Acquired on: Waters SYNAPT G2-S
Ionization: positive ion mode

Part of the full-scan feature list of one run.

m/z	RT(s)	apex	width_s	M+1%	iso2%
152.063	273	8.8e2	17	-	-
461.110	273	8.6e2	20	-	-
141.071	273	7.9e2	32	-	-
125.060	273	6.6e2	36	-	-
115.040	273	6.4e2	45	-	-
351.140	273	6.3e2	28	-	-
139.076	273	4.9e2	23	-	-
407.130	277	2.4e3	21	-	-
211.132	277	1.4e3	32	-	-
411.197	277	8.3e2	48	-	-
451.154	281	2.4e3	12	-	-
143.107	281	2.1e3	25	-	-
371.169	281	1.7e3	20	-	-
141.128	281	8.6e2	43	-	-
156.043	281	5.1e2	137	-	-
291.120	286	2.6e3	15	-	-
387.162	286	2.2e3	33	-	-
303.196	286	2.1e3	12	-	-
147.081	286	1.9e3	16	-	-
235.132	286	1.9e3	41	-	-
273.111	286	1.7e3	35	-	-
397.148	286	7.2e2	15	-	-
261.113	286	5.2e2	28	-	-
154.967	286	5.1e2	101	-	-
263.164	286	4.6e2	20	-	-
433.145	286	3.9e2	20	-	-
407.167	289	2.6e3	12	-	-
191.143	289	1.9e3	12	-	-
110.976	289	3.5e2	28	-	-
236.170	289	3.0e2	28	-	-
135.993	289	2.4e2	28	-	-
267.157	289	2.2e2	32	-	-
214.918	293	5.2e2	88	-	-
413.176	293	3.4e2	28	-	-
261.132	293	2.8e2	64	-	-
141.959	297	1.2e3	206	-	-
209.940	297	7.2e2	84	-	-
179.918	297	5.1e2	109	-	-
471.184	301	6.6e2	21	-	-
124.956	301	4.0e2	71	-	-
213.923	301	3.6e2	53	-	-
131.086	305	1.9e3	20	-	-
247.133	305	1.6e3	16	-	-
173.096	305	1.5e3	16	-	-
455.192	305	1.5e3	20	-	-
167.107	305	1.1e3	16	-	-
233.076	305	8.0e2	20	-	-
263.128	305	7.3e2	25	-	-
469.166	305	5.2e2	40	-	-
139.007	305	3.4e2	33	-	-
146.105	305	3.0e2	21	-	-
345.153	305	2.9e2	28	-	-
359.150	305	1.7e2	31	-	-
298.050	309	2.8e3	13	-	-
251.164	309	2.2e3	36	-	-
121.102	309	1.3e3	20	-	-
218.929	309	1.2e3	133	-	-
427.159	309	9.2e2	40	-	-
179.067	309	4.8e2	51	-	-
181.933	309	4.6e2	144	-	-
145.931	309	3.9e2	68	-	-
215.016	309	2.9e2	21	-	-
357.843	309	2.0e2	36	-	-
385.147	314	2.5e3	15	-	-
431.189	314	2.4e3	15	-	-
177.055	314	1.4e3	28	-	-
153.020	314	1.2e3	36	-	-
453.168	314	6.3e2	25	-	-
192.949	314	6.3e2	109	-	-
313.165	314	4.5e2	23	-	-
179.034	314	4.0e2	25	-	-
280.096	314	3.0e2	51	-	-
220.935	314	2.0e2	28	-	-
461.104	317	2.6e3	12	-	-
409.183	317	2.6e3	16	-	-
190.934	317	1.9e3	88	-	-
151.923	317	1.3e3	68	-	-
236.939	317	1.1e3	141	-	-
158.962	317	9.7e2	113	-	-
250.901	317	5.9e2	48	-	-
427.153	317	4.2e2	28	-	-
116.951	317	3.3e2	48	-	-
193.159	317	2.2e2	20	-	-
268.911	321	1.4e3	109	-	-
383.132	321	1.3e3	20	-	-
233.079	321	1.2e3	20	-	-
126.972	321	1.1e3	159	-	-
117.936	321	9.7e2	190	-	-
144.993	321	8.8e2	68	-	-
194.118	321	8.1e2	40	-	-
508.124	321	7.8e2	12	-	-
223.907	321	7.4e2	96	-	-
245.895	321	7.3e2	156	-	-
237.935	321	5.9e2	145	-	-
209.928	321	5.1e2	88	-	-
149.060	321	4.9e2	40	-	-
283.169	321	4.0e2	33	-	-
184.885	321	3.6e2	41	-	-
235.169	325	2.5e3	28	-	-
217.160	325	2.2e3	16	-	-
125.097	325	2.0e3	20	-	-
149.024	325	1.1e3	13	-	-
191.143	325	1.1e3	16	-	-
319.148	325	7.4e2	24	-	-
114.972	325	5.6e2	101	-	-
117.960	325	4.4e2	79	-	-
386.152	325	4.4e2	28	-	-
286.921	325	3.7e2	40	-	-
239.059	329	1.2e3	28	-	-
245.077	329	1.0e3	48	-	-
112.956	329	9.1e2	194	-	-
167.918	329	8.8e2	149	-	-
130.967	329	8.4e2	137	-	-
299.125	329	7.9e2	31	-	-
191.941	329	7.2e2	76	-	-
195.088	329	5.3e2	56	-	-
407.131	333	2.8e3	20	-	-
113.964	333	2.7e3	226	-	-
123.081	333	2.4e3	16	-	-
229.123	333	2.2e3	12	-	-
175.075	333	1.1e3	40	-	-
421.147	337	2.3e3	23	-	-
208.944	337	9.8e2	60	-	-
141.019	337	2.9e2	43	-	-
163.076	342	2.6e3	23	-	-
370.222	342	2.3e3	31	-	-
345.189	345	1.7e3	28	-	-
399.162	345	1.3e3	32	-	-
159.957	345	9.4e2	189	-	-
415.158	345	7.7e2	20	-	-
425.142	349	3.0e3	15	-	-
130.051	349	1.5e3	20	-	-
269.136	349	1.3e3	53	-	-
367.137	349	8.2e2	23	-	-
447.126	349	4.3e2	20	-	-
289.104	353	2.2e3	23	-	-
205.123	353	1.8e3	81	-	-
179.069	353	1.1e3	22	-	-
331.190	353	5.1e2	41	-	-
233.154	357	2.6e3	22	-	-
413.217	357	2.5e3	24	-	-
391.136	357	1.6e3	22	-	-
149.060	357	1.4e3	37	-	-
481.205	357	1.2e3	17	-	-
193.159	357	9.7e2	61	-	-
229.141	357	8.4e2	49	-	-
142.967	357	6.8e2	20	-	-
141.984	357	6.6e2	68	-	-
131.951	357	5.4e2	101	-	-
247.133	362	2.7e3	29	-	-
260.128	362	2.2e3	20	-	-
423.165	362	2.2e3	17	-	-
236.169	362	1.8e3	29	-	-
180.102	362	1.0e3	28	-	-
499.214	365	2.8e3	25	-	-
435.162	365	2.6e3	46	-	-
217.123	365	2.0e3	46	-	-
201.128	365	2.0e3	71	-	-
427.157	365	1.6e3	34	-	-
211.133	365	1.3e3	37	-	-
379.174	365	1.0e3	46	-	-
193.086	365	9.9e2	32	-	-
247.095	370	2.1e3	41	-	-
560.309	370	1.6e3	20	-	-
377.194	374	2.1e3	66	-	-
324.181	374	2.0e3	12	-	-
245.115	374	1.5e3	42	-	-
243.139	374	1.0e3	58	-	-
471.160	374	8.8e2	16	-	-
472.159	377	2.9e3	25	-	-
527.245	377	2.7e3	25	-	-
360.184	377	2.7e3	61	-	-
429.173	377	1.8e3	29	-	-
215.144	377	1.2e3	53	-	-
141.019	377	9.0e2	24	-	-
362.198	377	7.7e2	16	-	-
128.063	382	2.0e3	58	-	-
325.198	382	1.8e3	53	-	-
143.086	382	1.8e3	53	-	-
165.070	382	1.2e3	61	-	-
183.118	382	1.1e3	61	-	-
107.050	382	1.0e3	74	-	-
181.086	382	8.4e2	20	-	-
137.060	386	2.6e3	29	-	-
323.184	386	2.5e3	63	-	-
493.168	386	2.2e3	20	-	-
239.164	386	2.0e3	70	-	-
129.070	386	1.9e3	41	-	-
171.117	386	1.9e3	65	-	-
213.164	386	1.8e3	29	-	-
319.152	386	1.8e3	58	-	-
185.133	386	1.7e3	82	-	-
157.102	386	1.6e3	63	-	-
197.133	386	1.5e3	54	-	-
397.256	386	1.2e3	49	-	-
549.230	386	1.0e3	34	-	-
283.152	391	2.8e3	20	-	-
305.174	391	2.4e3	20	-	-
401.214	391	2.2e3	46	-	-
441.173	391	2.1e3	17	-	-
